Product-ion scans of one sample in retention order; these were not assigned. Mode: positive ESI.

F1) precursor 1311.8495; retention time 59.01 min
1294.4048=33; 1293.7050=17; 1280.4268=7; 1265.9135=7
1252.3579=8; 1056.0513=14; 977.6383=6; 774.8448=35
746.8372=74; 745.8746=13; 744.8256=100; 568.7858=7
566.8879=7; 309.3178=11

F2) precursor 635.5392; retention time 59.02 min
618.6052=5; 617.7386=8; 617.0109=2; 580.4682=1
579.4553=100; 577.6232=1; 523.4805=9; 309.2732=1
307.3150=19; 305.3743=1; 289.3180=1

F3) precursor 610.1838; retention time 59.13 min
418.9951=8; 415.0363=11; 400.9845=11; 355.0695=100
344.9762=5; 299.0616=22; 285.0095=28; 283.2633=3
281.0510=13; 266.9986=4; 239.0946=17; 221.0840=26
167.0553=5; 149.0448=17

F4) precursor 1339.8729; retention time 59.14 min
1322.2214=26; 1280.1688=13; 1210.4075=12; 1185.2100=9
1055.7640=12; 1011.0258=7; 973.7915=8; 801.8888=8
800.7283=17; 775.4620=10; 774.7356=100; 770.7437=8
607.5073=6; 566.7454=36

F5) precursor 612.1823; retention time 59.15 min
402.9822=17; 357.0671=100; 356.0700=40; 355.0694=67
301.0587=19; 299.0614=24; 287.0063=30; 286.0093=18
285.0093=38; 281.0508=15; 239.0944=23; 223.0803=15
221.0839=38; 149.0447=36

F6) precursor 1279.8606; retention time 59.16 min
1262.1383=83; 1226.8273=35; 1222.0004=64; 1220.2205=64
1118.0913=61; 1051.9132=54; 1023.6051=38; 1022.1566=41
972.8199=45; 910.8060=33; 631.9015=100; 630.7601=83
512.2694=37; 495.4717=34

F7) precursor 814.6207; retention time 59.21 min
796.8424=3; 771.5686=10; 755.5812=6; 716.7245=1
691.7064=1; 634.7733=2; 631.5998=1; 629.6534=16
530.3545=2; 526.4904=1; 525.5182=1; 186.0237=9
184.9876=25; 184.0263=100

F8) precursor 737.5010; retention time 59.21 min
690.5638=1; 450.4332=1; 394.3674=5; 368.3517=100
328.3205=3; 311.2938=8; 186.0775=4; 185.0766=5
184.0731=14; 146.9816=2; 123.1167=15; 116.1070=3
102.0913=3

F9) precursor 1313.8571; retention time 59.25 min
1296.0833=11; 1110.8795=6; 1057.8646=6; 1029.8939=5
1022.9829=36; 775.6263=7; 774.8425=27; 748.7625=19
747.8291=26; 746.7362=100; 745.7793=8; 669.8467=4
568.7091=6; 567.6414=5

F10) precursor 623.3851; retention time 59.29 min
623.3853=2; 567.3219=22; 511.2600=100; 455.1973=31
399.1353=4

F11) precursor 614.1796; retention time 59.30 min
359.0654=61; 358.0678=43; 357.0671=100; 301.0590=53
288.0069=34; 287.0063=98; 286.0092=35; 285.0093=49
241.0911=27; 239.0949=28; 223.0807=47; 221.0840=42
151.0415=36; 149.0448=64

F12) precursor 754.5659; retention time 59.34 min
736.6949=39; 735.7405=5; 711.6881=2; 695.6268=5
613.6444=38; 394.3448=52; 393.3618=100; 392.3712=68
365.3394=2; 364.3598=2; 363.3483=15; 362.3391=26
361.3398=16; 295.3172=1

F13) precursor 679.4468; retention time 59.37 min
623.4127=18; 622.4117=4; 605.3786=2; 567.3495=100
566.3466=43; 565.3416=4; 549.3116=3; 511.2907=17
510.2851=14; 509.2808=2; 454.2258=2; 184.0731=13
95.0854=4; 91.0539=2

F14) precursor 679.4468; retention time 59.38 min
662.6883=8; 661.6798=14; 660.8078=4; 624.5260=2
623.5084=100; 622.5569=38; 621.9166=7; 605.5254=2
601.6812=2; 567.4769=9; 566.5530=4; 547.7094=1
538.5937=7; 341.3647=5

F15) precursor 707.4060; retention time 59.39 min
690.2898=69; 688.8419=7; 651.5953=3; 649.7089=2
609.6697=3; 566.6340=8; 565.6425=10; 564.6576=3
351.9502=3; 351.3414=100; 333.3514=29; 322.0141=29
185.0309=4; 184.0318=38

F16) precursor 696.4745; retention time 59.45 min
679.7030=48; 678.8508=100; 677.9831=24; 661.5574=22
640.5753=23; 639.7117=8; 638.7832=13; 638.0400=11
636.7839=8; 565.7618=10; 551.6307=23; 440.4795=14
425.3949=12; 322.3821=10

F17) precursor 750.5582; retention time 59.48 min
707.4979=18; 609.5225=5; 587.5391=4; 441.2365=3
387.2889=22; 364.2613=3; 361.2733=7; 359.2581=9
187.0806=4; 186.0774=23; 185.0768=30; 184.0732=100
164.0082=14; 120.9660=6

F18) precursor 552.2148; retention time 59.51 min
534.6023=6; 496.2682=100; 495.2646=55; 440.2063=82
439.2022=69; 384.1443=30; 383.1400=30; 328.0809=6
327.0779=8; 310.3107=6; 296.3307=32; 296.2940=7
282.2783=5; 95.0856=6

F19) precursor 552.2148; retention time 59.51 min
535.1390=28; 533.6373=2; 497.0677=3; 496.3511=59
495.3984=100; 445.2281=5; 371.2183=5; 370.2301=2
369.1809=2; 297.1485=2; 295.1709=2; 223.1153=3
222.1193=1; 221.1250=4

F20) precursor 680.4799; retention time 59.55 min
664.7109=100; 663.9428=34; 662.9995=8; 625.6703=12
625.0533=7; 623.7789=3; 583.6673=6; 569.6022=2
554.5853=2; 506.7907=3; 449.6880=2; 399.4420=5
309.3409=3; 221.0669=2

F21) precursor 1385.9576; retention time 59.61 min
1368.3185=28; 1311.8093=100; 1184.2635=78; 1109.1165=13
1021.8558=47; 1020.9514=38; 820.6671=25; 729.2715=14
723.4540=18; 598.9333=14; 586.8292=13; 568.4818=27
530.3735=17; 347.2249=28

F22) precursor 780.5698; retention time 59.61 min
762.6793=32; 761.8392=3; 639.6755=41; 638.7494=4
637.7972=2; 419.3849=3; 394.3100=52; 393.3214=100
392.3535=64; 391.4432=4; 390.3647=3; 389.3213=27
388.3257=39; 387.3530=21

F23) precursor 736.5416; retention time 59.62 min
736.5495=3; 607.3893=6; 552.3158=1; 551.3275=11
495.2708=6; 296.3213=7; 295.3185=40; 294.3152=39
186.0775=11; 185.0767=28; 184.0731=100; 125.0000=3

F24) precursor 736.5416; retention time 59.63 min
719.7227=4; 718.5682=7; 692.6541=3; 665.5970=2
664.5897=3; 663.5718=100; 607.5010=7; 449.4565=3
296.3616=8; 295.3189=34; 294.3322=31; 186.0721=4
185.0496=12; 184.0781=53

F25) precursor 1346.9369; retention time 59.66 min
1256.8599=23; 1250.3854=13; 1185.1299=16; 1144.0255=88
1055.8802=29; 982.0294=59; 809.5347=13; 763.8378=100
762.8701=21; 656.7375=11; 646.3423=12; 585.6956=25
584.8125=21; 380.7525=15

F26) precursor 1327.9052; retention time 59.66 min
762.8260=12; 665.6492=52; 664.6746=100; 663.5293=55
609.5010=21; 608.4901=39; 607.4897=25; 553.4916=11
552.5051=17; 551.5699=16; 497.4744=10; 496.4494=16
495.4215=29; 439.3825=9

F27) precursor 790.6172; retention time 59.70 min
747.6724=6; 649.7481=1; 635.7333=1; 606.5015=1
605.6543=100; 525.5613=2; 406.4994=5; 186.0038=10
185.0412=24; 184.0981=89; 166.1274=1

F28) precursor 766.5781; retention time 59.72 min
749.5896=7; 748.6694=25; 723.5629=8; 707.6031=17
625.6180=49; 611.6086=6; 586.7946=5; 585.7019=6
390.2775=9; 389.3207=42; 378.3146=100; 186.0095=7
185.0018=6; 184.0236=17

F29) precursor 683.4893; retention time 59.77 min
666.6430=33; 665.9674=86; 664.8859=57; 627.7189=80
552.6895=41; 537.7532=100; 508.8438=24; 459.4355=23
428.3440=27; 368.1812=23; 344.3137=28; 341.1974=28
307.0872=52; 165.1174=27

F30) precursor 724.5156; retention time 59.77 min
707.6848=16; 706.7499=31; 681.6362=81; 667.7557=21
665.6827=100; 664.7903=39; 663.6238=8; 599.8140=15
386.3742=7; 364.3246=66; 361.3582=26; 335.3426=6
186.1896=7; 184.2289=18

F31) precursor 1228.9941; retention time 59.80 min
1212.2421=22; 1211.6265=18; 1199.9658=14; 1032.4066=26
1004.8887=24; 904.6117=22; 902.1383=21; 848.1180=47
789.8629=100; 788.8242=16; 777.6274=23; 602.7603=11
520.6850=10; 304.9174=11

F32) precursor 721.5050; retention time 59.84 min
608.3902=7; 607.3870=22; 553.3197=7; 551.3284=10
496.2476=7; 495.2551=18; 494.2371=10; 459.2433=6
383.9165=5; 327.0716=7; 226.0877=6; 185.1040=5
185.0764=19; 184.0732=100

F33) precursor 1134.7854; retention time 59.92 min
1120.8337=69; 1117.1910=100; 973.0310=62; 947.8203=32
937.1050=52; 807.9100=22; 667.6511=29; 630.5845=40
618.9012=37; 605.5695=27; 542.5579=23; 498.5283=31
341.8762=27; 267.1946=23

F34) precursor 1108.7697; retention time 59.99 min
1091.1912=100; 1051.4497=69; 970.7225=61; 970.0630=47
851.7742=54; 836.4884=50; 823.9586=57; 787.8344=57
628.5340=52; 604.9756=72; 586.6700=43; 482.5477=64
325.7685=53; 311.3538=71

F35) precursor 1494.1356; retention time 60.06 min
1353.3698=2; 748.6677=36; 747.6837=61; 746.6902=42
607.6346=52; 606.6559=100; 605.6741=69

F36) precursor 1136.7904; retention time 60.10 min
1119.2209=95; 1100.8191=30; 1080.8330=33; 1078.9919=45
1028.8348=31; 1004.9646=100; 974.9591=51; 777.4235=34
524.4886=31; 510.2878=30; 498.4839=96; 431.4879=43
309.3519=41; 269.2186=32

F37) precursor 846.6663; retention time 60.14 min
829.8875=11; 828.7313=22; 788.8099=37; 787.7461=23
705.6812=66; 684.7859=4; 663.6825=6; 662.8805=5
661.7103=100; 591.7269=18; 590.6547=6; 507.4516=6
309.2126=5; 184.0423=53

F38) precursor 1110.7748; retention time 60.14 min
1094.1489=59; 1078.7009=66; 1069.3038=53; 1049.8300=56
1036.5470=54; 895.3453=50; 794.8926=56; 780.7122=51
769.6923=52; 736.6628=38; 534.4567=75; 498.4876=100
486.5689=40; 271.3032=47

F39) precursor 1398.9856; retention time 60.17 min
1381.4003=15; 1371.1155=20; 1367.1425=14; 1245.2787=18
1141.9998=16; 1135.3126=17; 1038.7894=15; 815.8831=94
814.8920=100; 810.5717=32; 789.8643=33; 788.7915=35
695.6873=13; 550.4130=14

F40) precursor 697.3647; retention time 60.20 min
681.3605=100; 680.1454=26; 678.9611=3; 642.6604=2
641.4584=1; 623.4303=1; 552.5867=1; 341.0450=9
340.0195=22; 325.1499=3; 324.3588=68; 323.3531=48
306.3482=15

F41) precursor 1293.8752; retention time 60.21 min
1276.4354=81; 1253.5050=25; 1208.4003=17; 1174.3282=23
1090.9681=100; 985.9709=17; 929.0017=35; 867.8245=17
766.7216=19; 639.3983=16; 637.0151=20; 631.5750=18
604.7952=51; 354.4116=16

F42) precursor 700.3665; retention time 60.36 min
683.9271=2; 683.2661=100; 681.8106=6; 681.1876=5
569.7771=7; 568.6699=8; 343.0461=7; 342.0493=15
341.0166=4; 340.1746=5; 325.3829=13; 324.3462=48
323.3593=17; 306.3303=12

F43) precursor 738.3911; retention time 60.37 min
720.8451=34; 720.0431=16; 695.6851=100; 682.6925=9
665.5597=17; 663.5977=85; 614.5079=8; 607.5088=8
597.6095=17; 576.7360=13; 558.7275=26; 400.4042=8
378.3401=82; 361.4435=27

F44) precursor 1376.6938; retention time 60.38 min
1358.1215=54; 1326.2584=100; 1291.3418=68; 1175.0856=37
1173.3922=35; 1171.0057=46; 822.4062=40; 792.8705=80
791.7932=50; 790.9261=71; 789.8413=50; 770.6531=46
733.4564=36; 586.9186=39

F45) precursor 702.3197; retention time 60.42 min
685.5801=3; 684.7028=23; 683.8436=9; 646.5851=2
645.4990=4; 641.7527=2; 584.7485=9; 570.8876=2
392.3946=10; 390.3714=10; 365.1872=3; 364.3263=100
339.3501=25; 325.3421=2

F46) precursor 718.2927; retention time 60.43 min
577.5161=12; 380.2828=1; 379.2793=2; 341.2950=6
340.2924=10; 339.2891=7; 326.2769=2; 325.2736=1
184.0730=100; 124.9994=1

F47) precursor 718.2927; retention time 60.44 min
700.7574=10; 699.6803=34; 577.6119=48; 576.7390=3
393.3535=19; 392.3375=17; 380.3419=11; 379.3167=100
378.3217=94; 340.3159=21; 339.2952=19; 326.2934=3
325.3401=4; 184.0453=31

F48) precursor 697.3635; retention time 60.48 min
681.1302=2; 680.3140=79; 678.9340=5; 677.8175=1
340.0583=23; 324.2328=1; 323.3377=100; 305.3462=18
209.2623=1

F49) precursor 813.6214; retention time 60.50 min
795.8892=12; 795.2622=1; 754.6732=23; 753.7527=10
726.6343=2; 672.6689=1; 630.9313=3; 629.7592=1
628.7249=14; 627.6951=1; 207.9783=1; 186.0883=3
184.9865=15; 184.0129=100

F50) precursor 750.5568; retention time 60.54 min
732.7972=32; 663.5900=19; 626.7836=21; 609.5836=100
608.5490=28; 607.5942=49; 565.7683=10; 392.2774=37
390.3200=38; 387.3777=35; 364.3453=60; 361.2769=16
359.3444=9; 184.0897=20

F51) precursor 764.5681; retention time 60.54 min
587.5982=2; 340.3200=3; 280.2622=2; 265.2708=1
264.2701=2; 263.2560=19; 262.2525=25; 250.2523=3
187.0811=3; 186.0774=27; 185.0767=34; 184.0730=100
144.1014=2; 124.9997=2

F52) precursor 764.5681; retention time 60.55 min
747.7875=13; 667.6541=16; 624.6792=12; 603.7671=19
602.8262=21; 587.6808=15; 586.6671=9; 585.7606=89
584.7051=65; 263.2823=20; 262.2672=49; 186.0632=23
184.9798=36; 184.0469=100

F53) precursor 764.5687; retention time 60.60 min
747.9504=2; 746.8033=3; 640.7912=2; 623.6787=8
602.7911=9; 586.6423=2; 584.7108=32; 579.6558=10
387.4395=2; 378.3792=7; 262.2741=12; 186.0386=10
185.0438=26; 184.0379=100

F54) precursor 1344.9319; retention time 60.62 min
1327.7656=33; 1192.9136=24; 1138.8809=21; 1077.9673=17
986.9595=19; 891.0470=21; 814.7631=30; 811.8402=43
791.8539=18; 776.8473=21; 762.9913=30; 761.7375=100
760.8355=60; 523.4352=32

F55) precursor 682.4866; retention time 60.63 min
665.6625=24; 664.7469=100; 663.7333=19; 647.7245=10
646.7674=19; 626.6431=10; 624.7427=9; 570.6203=6
502.6125=7; 396.4352=6; 395.2813=7; 341.4146=9
312.3321=17; 311.3369=11

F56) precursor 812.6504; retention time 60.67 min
794.7487=17; 754.6248=2; 753.6086=51; 752.6904=9
725.7174=2; 714.6676=1; 629.6404=7; 628.6157=2
627.6343=21; 605.6683=2; 207.9708=2; 184.9348=8
184.0430=100

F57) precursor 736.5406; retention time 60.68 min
612.5636=2; 551.3291=1; 294.3152=17; 266.2841=3
186.0775=11; 185.0767=25; 184.0731=100; 124.9996=2

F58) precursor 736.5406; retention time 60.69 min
719.6758=11; 718.7899=15; 717.7478=5; 701.8386=3
676.7523=4; 663.5538=62; 612.7352=12; 595.7343=10
551.5820=4; 294.3284=21; 266.2870=4; 186.0361=7
185.0198=23; 184.0561=100

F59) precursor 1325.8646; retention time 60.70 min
1308.1757=8; 1213.3058=6; 1123.1169=5; 1066.8787=4
1041.8535=7; 1040.0336=4; 788.7742=100; 760.8164=7
734.7162=4; 663.5876=23; 607.6300=14; 566.8629=4
495.4632=5; 464.8778=4

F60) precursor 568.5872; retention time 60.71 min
551.9585=3; 550.7558=100; 550.1194=7; 532.7864=1

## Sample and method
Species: Homo sapiens
Acquired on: LTQ Orbitrap Velos
Study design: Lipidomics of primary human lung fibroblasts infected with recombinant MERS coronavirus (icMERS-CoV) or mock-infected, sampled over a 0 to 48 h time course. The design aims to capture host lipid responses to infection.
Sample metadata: method: lipidomics LC-MS/MS, HSST3 column, positive mode; material: primary lung fibroblasts; treatment: mock infection (control); time: 36 h
Study: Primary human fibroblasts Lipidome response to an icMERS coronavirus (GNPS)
